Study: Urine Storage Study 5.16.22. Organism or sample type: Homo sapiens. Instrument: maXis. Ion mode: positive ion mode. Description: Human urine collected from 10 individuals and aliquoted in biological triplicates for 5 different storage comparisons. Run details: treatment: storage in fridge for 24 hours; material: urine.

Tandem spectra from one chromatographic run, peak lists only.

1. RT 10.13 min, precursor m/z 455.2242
123.0411 100
453.2140 84
209.0827 69
181.0823 65
177.0884 58
237.1117 57
325.1656 53
195.1005 52
267.1184 52
183.0605 45
407.2009 45
253.1086 43
197.0801 41
295.1513 41

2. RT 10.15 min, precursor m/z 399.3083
399.3089 100
121.0648 12
123.0435 9
137.0560 8
209.0783 7
271.1539 7
197.0779 7
165.0914 5
267.1267 5
149.1344 5
217.1055 5
227.1349 5
311.1817 4
123.0827 4
128.1060 4
321.3131 4
181.0801 4
191.1052 4

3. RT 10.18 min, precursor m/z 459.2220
457.3509 100
123.0409 11
457.2719 10
255.1189 7
197.0802 7
165.0904 6
137.0579 6
267.1233 6
183.0649 5
211.0941 5
219.0997 5
165.0517 5

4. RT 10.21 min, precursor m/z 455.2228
237.1120 100
209.0806 97
325.1608 65
123.0412 62
179.0670 55
195.0998 55
253.1420 52
453.1989 50
267.1185 49
163.0792 48
295.1508 48
177.0892 47
453.2438 46
137.0547 46
193.0864 45
197.0807 41
223.0938 39
255.1228 39

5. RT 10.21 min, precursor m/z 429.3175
429.3198 100
209.0782 8
183.0624 8
123.0457 6
295.1571 5

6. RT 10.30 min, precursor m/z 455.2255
209.0797 100
133.0853 88
267.1212 75
123.0432 75
163.0736 73
207.1043 64
183.0618 55
237.1094 53
253.1081 47
223.0931 45
235.1293 44
121.0642 43

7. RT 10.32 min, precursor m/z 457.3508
457.3509 100
123.0427 15
197.0787 13
209.0804 7
165.0532 7
193.0861 7
181.0822 7
255.1207 7
251.1233 7
267.1212 7
211.0980 6
183.0642 5
137.0594 5
237.1114 5
253.1041 5
133.0873 5

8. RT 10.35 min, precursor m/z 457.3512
457.3511 100
209.0795 8
181.0850 7
193.0830 7
123.0433 6
198.0825 6
455.3348 5
325.1609 4

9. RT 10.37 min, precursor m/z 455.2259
123.0431 100
209.0792 87
453.2295 64
197.0794 63
455.2247 55
453.3503 53
177.0912 49
181.0807 45
121.0612 44
223.0912 44
114.0677 41
137.0556 39
193.0842 36

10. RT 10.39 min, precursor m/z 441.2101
237.1108 100
223.0948 59
209.0789 53
439.2304 46
267.1262 45
179.0673 41
181.0847 39
177.0889 39
235.1301 39
124.0464 38
123.0428 36
441.2090 36
178.0998 35
114.0639 34
137.0602 33
139.0739 32
133.0888 30
311.1510 29
195.1009 27
238.1169 27

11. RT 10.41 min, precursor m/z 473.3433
473.3459 100
123.0433 12
137.0576 9
179.0693 6
139.0768 6
281.1352 6
197.0774 6
239.1326 5
179.1040 5
183.0652 5

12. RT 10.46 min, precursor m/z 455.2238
123.0433 100
209.0802 90
137.0589 61
249.1125 52
97.0673 46
325.1593 46
455.2302 46
181.0880 45
223.0939 45
179.1087 43
251.0920 42
323.1479 41
453.2121 38
123.0774 37

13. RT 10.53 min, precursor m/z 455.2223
123.0419 100
209.0794 65
255.1215 48
221.1147 43
267.1216 42
223.0967 38
453.2329 38
197.0779 37
237.1110 37
251.0962 30
195.0647 29
253.1084 27

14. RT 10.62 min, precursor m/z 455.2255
123.0415 100
221.1170 66
153.0535 65
223.0976 64
209.0806 62
267.1225 62
265.1094 59
455.2230 58
191.0679 57
95.0888 51
181.0861 46

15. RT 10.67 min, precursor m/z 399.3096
399.3096 100
121.0653 13
123.0436 7
89.0600 7
397.1877 6
271.1533 5
255.1178 4
153.0928 4
197.0774 4
139.0778 4
209.0854 4
147.0861 4

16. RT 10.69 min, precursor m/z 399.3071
399.3100 100
121.0648 15
123.0430 7
253.1439 6
209.0830 6
233.1944 5
137.0588 5
181.0853 4
397.1859 4
271.1555 4
179.0653 4
105.0454 4
197.0743 3

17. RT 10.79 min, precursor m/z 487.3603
487.3596 100
123.0449 5
181.0867 4
223.0907 4
235.1317 4
485.2866 4
210.0825 3
151.0788 3
165.0533 3
197.0791 3
147.1195 3

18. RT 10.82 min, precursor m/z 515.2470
123.0421 100
89.0599 48
181.0848 44
195.1054 40
165.0519 39
237.1124 37
255.1199 35
311.1475 34
133.0882 33
191.1040 32
114.0659 32
197.0769 31
205.1319 27

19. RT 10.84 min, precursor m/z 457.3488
457.3514 100
123.0403 11
181.0837 9
209.0797 7
197.0820 6
251.1310 6
114.0511 5
237.1077 5
137.0600 5
111.0816 5
193.0885 5
179.0657 4

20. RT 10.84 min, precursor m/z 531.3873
531.3871 100
255.1245 10
529.4608 8
529.3643 8
123.0417 6
251.1246 5
193.0859 5
137.1343 4
181.0773 4
269.1413 4
223.0952 4
212.0966 4
369.1937 4

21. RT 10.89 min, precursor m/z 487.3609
487.3596 100
223.0972 7
209.0824 7
123.0414 7
197.0810 5
181.0866 5
431.2824 4

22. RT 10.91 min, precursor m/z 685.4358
685.4362 100
553.3376 1

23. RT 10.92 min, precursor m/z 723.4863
685.4362 100
551.3286 57
495.2664 50
607.3909 49
663.4531 36
686.4401 34
608.3949 22
552.3322 22
664.4570 16
496.2700 16
439.2047 9
609.3968 4
553.3358 4
687.4395 3
665.4615 3
497.2722 3
440.2061 2

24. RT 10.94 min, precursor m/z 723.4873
685.4365 100
551.3301 45
495.2667 42
686.4417 36
607.3922 32
663.4544 26
552.3346 17
608.3951 14
496.2676 12
664.4568 10
439.2022 9
553.3362 3
497.2706 3
440.2084 3
687.4465 2
609.3939 2
665.4639 2

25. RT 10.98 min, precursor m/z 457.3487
457.3514 100
123.0410 17
181.0842 11
197.0817 8
455.3358 7
123.0806 6
179.0659 6
209.0752 6
309.1734 5
267.1169 5
255.1164 5
223.0934 5
165.0596 4
367.1753 4
137.0554 4
221.1173 4
255.0825 4

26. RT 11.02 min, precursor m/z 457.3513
457.3516 100
195.0975 14
123.0421 12
255.1202 12
209.0783 11
237.1168 10
165.0543 8
181.0862 8
327.1384 8
197.0787 7
86.0970 6
137.0605 5
179.0676 5

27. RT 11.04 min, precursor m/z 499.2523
209.0797 100
181.0854 79
123.0423 79
255.1212 67
197.0770 58
195.1012 51
223.0938 45
163.0735 42
239.0932 39
497.2679 39
177.0902 38
311.1496 35
133.0890 33
121.0635 33
499.2567 32

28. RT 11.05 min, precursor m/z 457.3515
457.3489 100
123.0433 19
267.1234 10
237.1127 9
137.0588 8
179.0679 7
295.1500 7
209.0793 6
197.0830 6
455.3301 5

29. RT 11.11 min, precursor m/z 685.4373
685.4330 100
683.6022 14
137.0582 8
181.0849 7
323.1475 6
255.1239 5
165.0550 4
683.3420 4
683.5308 4
253.1039 4
223.0914 4
237.1134 4

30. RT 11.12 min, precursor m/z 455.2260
267.1198 100
209.0787 92
123.0423 75
237.1118 68
181.0788 67
455.2206 66
137.0569 64
295.1526 57
251.1216 55
293.1372 50
223.0895 45
114.0675 41

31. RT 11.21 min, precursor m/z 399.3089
399.3096 100
209.0796 13
165.0914 9
397.2172 8
267.1238 6
193.0803 6
133.0856 6
183.0600 6
397.1821 5
137.0563 5
239.0916 5
123.0418 5
323.1478 5
271.1613 4

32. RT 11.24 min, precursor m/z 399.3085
399.3082 100
121.0642 15
123.0442 14
183.0632 9
237.1069 8
179.0678 7
209.0786 7
195.0971 5

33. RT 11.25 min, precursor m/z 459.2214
457.3524 100
197.0792 7
137.0560 6
269.1361 6
123.0418 6
165.0530 5
255.1161 5
177.0881 5
181.0838 5
457.1997 4

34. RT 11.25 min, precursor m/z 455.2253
193.0842 100
123.0409 93
181.0870 73
209.0781 70
267.1213 59
255.1228 59
179.1016 53
239.0976 52
249.1078 50
225.0742 49
395.2029 46
277.1360 42
395.1739 42

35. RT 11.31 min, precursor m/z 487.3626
487.3602 100
123.0413 13
193.0864 6
197.0795 4
137.0564 4
325.1679 4
265.1051 4
485.3442 4
150.0676 3

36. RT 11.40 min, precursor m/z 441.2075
123.0420 100
209.0784 47
137.0567 36
237.1111 34
197.0786 29
181.0821 27
193.0839 27
267.1219 25
165.0900 21
221.1180 20
251.1271 20
253.1429 19
235.1331 18
223.0953 17
381.1861 16
439.2326 16
441.2077 16
255.1239 16

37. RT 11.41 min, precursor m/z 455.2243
123.0430 100
193.0870 81
209.0774 77
267.1217 64
181.0817 60
453.2477 58
169.0495 56
195.0970 46
295.1518 45
114.0693 44
137.0579 42
455.2248 41
261.1411 39
207.0988 38

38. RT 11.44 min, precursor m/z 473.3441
473.3423 100
137.0574 8
123.0435 8
181.0841 7
197.0778 6
471.3481 6

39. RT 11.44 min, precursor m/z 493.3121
493.3127 100
181.0818 9
179.0663 9
123.0436 8
221.1155 8
491.3250 8
197.0788 8

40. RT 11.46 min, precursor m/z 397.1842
209.0786 100
121.0641 88
395.1738 36
123.0399 35
223.0894 35
397.1829 33
255.1200 33
338.1018 32
239.0917 30
179.0710 29
181.0843 29

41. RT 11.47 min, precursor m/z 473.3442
473.3439 100
123.0420 13
471.3344 10
285.1334 6
253.1062 6

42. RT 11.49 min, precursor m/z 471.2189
123.0430 100
181.0891 74
469.2759 72
211.0960 71
193.0837 60
209.0790 60
471.2157 45
237.1103 41

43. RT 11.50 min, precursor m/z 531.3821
531.3849 100
123.0421 8
295.1111 6
167.0715 5
529.3677 5
181.0861 5
197.0856 5
529.4622 5
209.0785 4
137.0550 4
255.1266 4

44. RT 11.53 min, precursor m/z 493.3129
493.3137 100
123.0424 9
197.0814 8
490.3270 7
195.0991 7
491.2697 6
491.3141 6
318.7981 6
323.1473 5
251.1264 4

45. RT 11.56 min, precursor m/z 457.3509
457.3513 100
123.0414 11
197.0819 7
455.2234 6
269.1333 6
137.0550 5
271.1485 5
255.1224 5

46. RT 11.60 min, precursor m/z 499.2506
181.0831 100
255.1239 72
123.0410 41
499.2492 36
221.1174 30
209.0743 27
497.2018 27

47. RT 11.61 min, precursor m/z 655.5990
655.5978 100
193.0853 10
197.0792 9
237.1081 7
341.1522 7
209.0787 7
153.0537 7
653.3953 6
653.3334 6
352.1754 5

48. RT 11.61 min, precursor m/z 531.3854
531.3852 100
267.1259 6
193.0837 6
195.0994 5
99.0421 5
137.0553 5
165.0525 4
237.1086 4
269.1357 3
209.0781 3

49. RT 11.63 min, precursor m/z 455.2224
123.0412 100
209.0801 86
181.0844 56
223.0928 54
293.1363 41
211.0970 33
249.1446 32

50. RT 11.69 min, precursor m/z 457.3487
457.3494 100
123.0419 14
209.0790 13
197.0810 8
193.0865 7
179.0647 7
455.2071 7
269.1380 6
195.0979 6
307.1482 5

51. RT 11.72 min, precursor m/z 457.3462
457.3480 100
197.0774 7
123.0428 6
237.1114 6
235.1306 5
183.0607 5
251.1265 4
